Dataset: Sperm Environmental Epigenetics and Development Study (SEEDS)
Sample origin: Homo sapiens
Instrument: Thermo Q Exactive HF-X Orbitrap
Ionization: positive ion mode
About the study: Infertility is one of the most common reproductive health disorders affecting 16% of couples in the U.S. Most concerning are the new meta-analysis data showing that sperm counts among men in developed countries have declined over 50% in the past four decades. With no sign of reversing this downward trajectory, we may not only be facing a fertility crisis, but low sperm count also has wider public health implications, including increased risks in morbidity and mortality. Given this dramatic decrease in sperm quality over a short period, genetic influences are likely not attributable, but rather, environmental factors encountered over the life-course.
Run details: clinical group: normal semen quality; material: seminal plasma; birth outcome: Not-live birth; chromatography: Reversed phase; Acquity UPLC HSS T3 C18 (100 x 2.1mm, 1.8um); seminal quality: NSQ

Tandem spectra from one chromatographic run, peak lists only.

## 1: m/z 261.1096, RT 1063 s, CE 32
strong (>30%): 202.8707 217.0417 219.8772 220.8788 247.0522
medium (5-30%): 67.9354 84.9381 218.8698

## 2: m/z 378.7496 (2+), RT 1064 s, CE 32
strong (>30%): 57.0701 71.0856 85.0287 97.0284 127.0391 145.0505 177.9678 236.9906 256.2636 264.2679 349.9076 350.4084 373.2082 378.7499

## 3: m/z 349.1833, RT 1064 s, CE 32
strong (>30%): 349.1832
medium (5-30%): 272.9828 320.9594
weak (<5%): 64.9776 135.1573 139.0158 189.0005 200.8781 216.8734 218.8905 232.9041 302.9460 338.9634

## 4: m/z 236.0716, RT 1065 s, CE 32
strong (>30%): 107.9617 125.9720 174.0064 176.0236
medium (5-30%): 51.9403 83.9299 106.9437 108.9596 127.9685 130.9445 175.9991 189.9577 207.9679 221.9553

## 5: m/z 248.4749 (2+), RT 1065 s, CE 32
strong (>30%): 146.9744 147.9907 159.0653 186.0073 188.0228 189.0061 220.4455 227.4509 233.1564 234.0341 236.4579
medium (5-30%): 96.9381 227.9530 289.9205

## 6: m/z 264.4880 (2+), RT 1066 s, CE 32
strong (>30%): 227.4519 227.9514 234.4596 236.4569
medium (5-30%): 74.9374 82.0654 146.9745 209.8784 210.8808 220.4438 229.4492 234.9592 236.9567 243.4656

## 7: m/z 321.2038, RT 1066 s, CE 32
strong (>30%): 188.8793 204.8728 206.8893 222.8837 306.9398
medium (5-30%): 70.9416 80.9478 163.0074 189.8858 205.8787 220.8714 221.8819 288.9317 289.1801

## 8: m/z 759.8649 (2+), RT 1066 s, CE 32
strong (>30%): 184.0736 439.9156 598.8915 599.8940
medium (5-30%): 399.2122 400.2231 405.8735 437.9228 453.9304 584.9001 596.9009 597.9011 600.8945 757.8820

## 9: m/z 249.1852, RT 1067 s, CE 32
strong (>30%): 249.1865
medium (5-30%): 233.1533
weak (<5%): 96.9380 116.9837 146.9747 147.9915 161.0970 162.9879 189.0073 209.8758 218.8663 227.9541 235.0155

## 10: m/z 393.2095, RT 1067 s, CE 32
strong (>30%): 393.2063
weak (<5%): 80.9474 82.0333 90.9759 149.0584 176.9235 266.9802 302.8198

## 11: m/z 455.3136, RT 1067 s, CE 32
strong (>30%): 455.3167
weak (<5%): 67.9350 80.9482 203.8838 236.9561 302.7845 308.9364 315.1562 327.1353 329.1716

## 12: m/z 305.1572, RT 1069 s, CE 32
strong (>30%): 202.8734 218.8682 220.8839 305.1582
medium (5-30%): 51.9403 67.9350 201.8657 203.8799 216.8892 219.8746 221.8836 234.8986 242.9043 290.9621

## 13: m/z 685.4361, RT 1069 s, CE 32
strong (>30%): 685.4345
weak (<5%): 80.9477 81.9303 184.0720 304.9175 384.3280 453.5346

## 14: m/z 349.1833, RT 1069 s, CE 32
strong (>30%): 349.1830
medium (5-30%): 272.9824 320.9575
weak (<5%): 64.9769 80.9475 139.0157 199.8706 200.8792 216.8719 217.8771 218.8899 268.9930 293.7711 302.9452

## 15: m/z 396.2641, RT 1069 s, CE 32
strong (>30%): 184.0736 371.7451
medium (5-30%): 86.0965 125.0007 259.0005 264.2694 293.1529 294.1577 311.2097 370.7424 371.2456 380.7480
weak (<5%): 159.1260 300.1600

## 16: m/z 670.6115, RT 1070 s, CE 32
strong (>30%): 670.6062
medium (5-30%): 301.2167
weak (<5%): 80.9485 95.0867 204.0846 262.2513 302.2205

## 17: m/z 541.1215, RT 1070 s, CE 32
strong (>30%): 541.1204
weak (<5%): 129.8527 269.2460

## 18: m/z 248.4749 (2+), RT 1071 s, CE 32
strong (>30%): 146.9759 159.0664 188.0214 189.0089 220.4459 227.4519 227.9543 233.1561 234.0323 236.4571
medium (5-30%): 147.9907 220.9467 235.0208 236.9616

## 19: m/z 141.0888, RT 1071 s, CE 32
strong (>30%): 113.0189 127.0352
medium (5-30%): 80.9453 95.0087 97.9336 110.9409 114.0920 116.9668 127.0154 130.9830
weak (<5%): 64.9354 109.0243 123.0773 131.9537

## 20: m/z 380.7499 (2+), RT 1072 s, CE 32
strong (>30%): 184.0736 371.7481
medium (5-30%): 86.0964 92.1955 93.0697 100.1123 125.0012 259.0010 264.2669 293.1504 293.6545 371.2485 372.2465 380.7482

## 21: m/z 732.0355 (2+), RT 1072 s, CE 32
strong (>30%): 184.0735 732.0352
medium (5-30%): 104.1071 124.9999 264.2686 471.7848 472.2848 502.4993 520.5096 521.2651 522.2652
weak (<5%): 280.2637 523.2638 723.0273

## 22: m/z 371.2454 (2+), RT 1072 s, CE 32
strong (>30%): 184.0735
medium (5-30%): 86.0965 125.0000 202.8734 258.9996 264.2678 293.1519 293.6564 300.1588 304.9409 310.9322 311.2945 322.9523 362.2589

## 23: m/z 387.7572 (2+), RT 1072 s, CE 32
strong (>30%): 184.0735 371.7457
medium (5-30%): 86.0964 259.0011 264.2683 293.1515 293.6532 294.1549 300.1608 370.7373 371.2480 372.2452 380.7491 496.2457

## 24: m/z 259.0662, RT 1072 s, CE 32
strong (>30%): 185.0295 215.0403 245.0508
medium (5-30%): 167.0200 183.0140 197.0299 201.0263 201.8668 213.0295 218.8705 219.8761
weak (<5%): 203.8827 227.0433 231.0380

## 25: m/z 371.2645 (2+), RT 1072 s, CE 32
strong (>30%): 184.0734
medium (5-30%): 86.0965 125.0005 202.8734 259.0025 264.2679 293.1509 293.6504 300.1598 304.9417 310.9304 322.9529 362.2595 371.2625

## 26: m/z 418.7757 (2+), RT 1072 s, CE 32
strong (>30%): 184.0734 371.2454 371.7454
medium (5-30%): 86.0965 259.0023 293.1524 293.6546 294.1578 294.6558 372.2450 372.7456 380.2503 380.7513 381.2503

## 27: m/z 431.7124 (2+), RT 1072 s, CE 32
strong (>30%): 184.0739 431.7096
medium (5-30%): 86.0963 104.1069 256.0012 272.9915 293.1496 302.7660 315.8116 370.2451 371.2430 371.7436 408.2117 415.2451

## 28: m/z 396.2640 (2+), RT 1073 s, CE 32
strong (>30%): 184.0735 371.2461 371.7454
medium (5-30%): 86.0963 125.0001 259.0013 293.1519 293.6532 294.1598 300.1621 370.7415 380.7493 496.2477
weak (<5%): 264.2679

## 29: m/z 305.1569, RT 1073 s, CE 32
strong (>30%): 202.8734 218.8683 220.8840 305.1577
medium (5-30%): 51.9403 67.9351 201.8655 203.8805 216.8911 219.8751 234.9002 242.9052 290.9624
weak (<5%): 221.8836

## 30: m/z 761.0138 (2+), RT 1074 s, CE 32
strong (>30%): 184.0735 264.2681 522.2649 542.4922 598.8881 666.4841 725.5575 726.5613 795.4719 796.4719
medium (5-30%): 146.9815 521.2686 543.4927 667.4802

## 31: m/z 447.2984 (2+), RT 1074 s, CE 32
strong (>30%): 149.0242 184.0747 430.7163 431.2113 431.7134
medium (5-30%): 86.0968 91.0545 104.1070 264.2671 407.7057 408.2162 432.2102 438.2954 438.7972

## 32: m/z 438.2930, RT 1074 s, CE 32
strong (>30%): 184.0747 203.8812 302.7596 371.2487
medium (5-30%): 202.8734 218.8666 220.8849 371.7474

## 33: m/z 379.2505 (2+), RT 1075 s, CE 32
strong (>30%): 256.0023 370.2467
medium (5-30%): 86.0970 93.0700 104.1064 184.0749 255.0077 302.8245 350.4074 350.9158 363.2737 369.7488 370.7506 434.1796

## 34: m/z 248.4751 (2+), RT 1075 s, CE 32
strong (>30%): 146.9747 147.9912 159.0660 188.0221 189.0078 227.4506 234.0321 236.4597
medium (5-30%): 99.0447 115.0755 220.4456 229.4518 233.1558 289.9221

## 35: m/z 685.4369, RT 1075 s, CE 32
strong (>30%): 685.4335
medium (5-30%): 184.0733
weak (<5%): 80.9472 86.0964 124.9994 264.2660 574.9036

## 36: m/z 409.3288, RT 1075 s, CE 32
strong (>30%): 121.0985 128.0701 218.8648 347.8954

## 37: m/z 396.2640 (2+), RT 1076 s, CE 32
strong (>30%): 184.0736 371.7452
medium (5-30%): 86.0965 159.1259 259.0002 293.1513 294.1609 300.1608 311.2103 370.7446 371.2470 380.7499 387.7601 496.2473

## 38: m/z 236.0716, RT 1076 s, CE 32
strong (>30%): 107.9613 125.9721 174.0059 176.0223
medium (5-30%): 51.9402 83.9297 105.0334 106.9632 108.9588 127.9672 130.9430 175.9910 207.9667 221.9545

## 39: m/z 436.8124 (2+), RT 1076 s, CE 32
strong (>30%): 184.0738
medium (5-30%): 64.1861 86.0962 147.1842 259.0018 293.1518 294.1554 302.7977 426.7923 427.3177 427.8075 428.3107 436.8130 580.5970

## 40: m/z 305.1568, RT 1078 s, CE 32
strong (>30%): 202.8734 218.8680 220.8840 305.1580
medium (5-30%): 51.9402 67.9350 201.8658 203.8800 216.8900 219.8754 221.8853 234.8998 242.9051 290.9623

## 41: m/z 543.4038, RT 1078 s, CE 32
strong (>30%): 543.4019
weak (<5%): 60.3744 162.5079 204.2695

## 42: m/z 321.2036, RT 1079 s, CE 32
strong (>30%): 204.8737 206.8890 222.8827 306.9404 321.2023
medium (5-30%): 67.9347 84.9373 188.8772 203.8737 220.8704 221.8825 288.9304 289.1811 292.9507

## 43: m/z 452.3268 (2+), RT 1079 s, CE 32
strong (>30%): 184.0735 427.3079 427.8071
medium (5-30%): 86.0964 259.0034 264.2677 293.1523 293.6547 294.1584 300.1591 426.8064 436.8135 443.8216 608.3723

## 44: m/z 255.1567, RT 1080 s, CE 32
strong (>30%): 212.8818 255.1568
medium (5-30%): 76.9328 80.9478 87.0802 98.9840 168.9273 177.0070 196.9547 199.1375 216.8928 223.0940 227.0230 241.0379

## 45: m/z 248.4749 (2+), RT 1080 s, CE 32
strong (>30%): 99.0449 146.9743 147.9909 159.0645 188.0212 189.0063 220.4439 227.4512 233.1553 236.4581
medium (5-30%): 186.0069 227.9520 234.0322 235.0150

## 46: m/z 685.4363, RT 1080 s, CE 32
strong (>30%): 685.4348
medium (5-30%): 184.0725
weak (<5%): 356.7958

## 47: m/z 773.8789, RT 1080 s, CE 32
strong (>30%): 184.0732 397.8862 439.9183 598.8770
medium (5-30%): 208.8906

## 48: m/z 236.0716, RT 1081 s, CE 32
strong (>30%): 107.9615 125.9716 174.0062 176.0232
medium (5-30%): 51.9404 83.9296 106.9637 108.9594 127.9683 130.9438 175.9986 189.9567 207.9662 221.9543

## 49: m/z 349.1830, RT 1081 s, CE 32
strong (>30%): 349.1830
medium (5-30%): 218.8914 272.9838 302.9447 320.9599
weak (<5%): 64.9774 80.9483 139.0155 199.8730 200.8791 216.8728 217.8763 232.9048 268.9894

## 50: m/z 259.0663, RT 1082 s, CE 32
strong (>30%): 185.0300 215.0406 245.0509
medium (5-30%): 51.9402 67.9350 167.0190 183.0161 197.0308 201.0244 201.8640 218.8678 219.8763 227.0484
weak (<5%): 231.0373

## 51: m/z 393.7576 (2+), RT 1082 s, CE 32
strong (>30%): 184.0737 384.7515
medium (5-30%): 86.0960 103.8197 149.1313 259.0012 262.2514 309.1547 349.9136 365.9155 384.2429 385.2523 450.2907 478.3196

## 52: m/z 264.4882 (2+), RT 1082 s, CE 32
strong (>30%): 227.4515 227.9520 234.4594 236.4568
medium (5-30%): 74.9376 96.9375 146.9744 210.8799 220.4426 229.4508 234.9602 236.9558 243.4634 289.9163

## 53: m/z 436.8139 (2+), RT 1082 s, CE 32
strong (>30%): 184.0735
medium (5-30%): 86.0961 185.1227 302.7967 405.3112 427.8109

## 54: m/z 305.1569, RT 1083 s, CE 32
strong (>30%): 202.8733 218.8682 220.8840 305.1584
medium (5-30%): 51.9402 67.9350 201.8654 203.8799 216.8891 219.8741 221.8851 234.8999 242.9043 290.9633

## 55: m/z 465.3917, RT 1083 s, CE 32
strong (>30%): 465.3907
medium (5-30%): 80.9483 218.0587 232.0773 246.0874 267.8555 303.8005 313.0433 394.7690 405.1254 406.1182 419.1441 423.1345 454.8923

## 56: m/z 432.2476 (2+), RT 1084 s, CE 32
strong (>30%): 86.0965 184.0736 478.3291
medium (5-30%): 125.0003 140.9850 155.9607 163.0151 189.0062 386.1667 419.2563 479.3313 550.3246
weak (<5%): 71.0732 181.0247

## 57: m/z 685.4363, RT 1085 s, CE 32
strong (>30%): 685.4352
weak (<5%): 95.0645 184.0736 299.0657 544.5064

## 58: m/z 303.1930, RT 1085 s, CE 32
strong (>30%): 199.8741 200.8779 216.8735 218.8895 232.8957 244.8897 256.8927 274.9064 303.1920
medium (5-30%): 217.8813 230.8820 257.8434 275.8529 288.9708

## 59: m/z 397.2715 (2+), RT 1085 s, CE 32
strong (>30%): 184.0736 381.2590 381.7587
medium (5-30%): 57.0702 86.0964 259.0023 261.6352 371.7474 372.2496 372.7545 380.7596
weak (<5%): 255.9987 294.1549 382.2598

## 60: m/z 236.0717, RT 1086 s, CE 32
strong (>30%): 107.9615 125.9719 174.0059 176.0235
medium (5-30%): 51.9405 83.9302 105.0342 106.9642 108.9595 127.9677 130.9438 175.9985 189.9565 207.9676
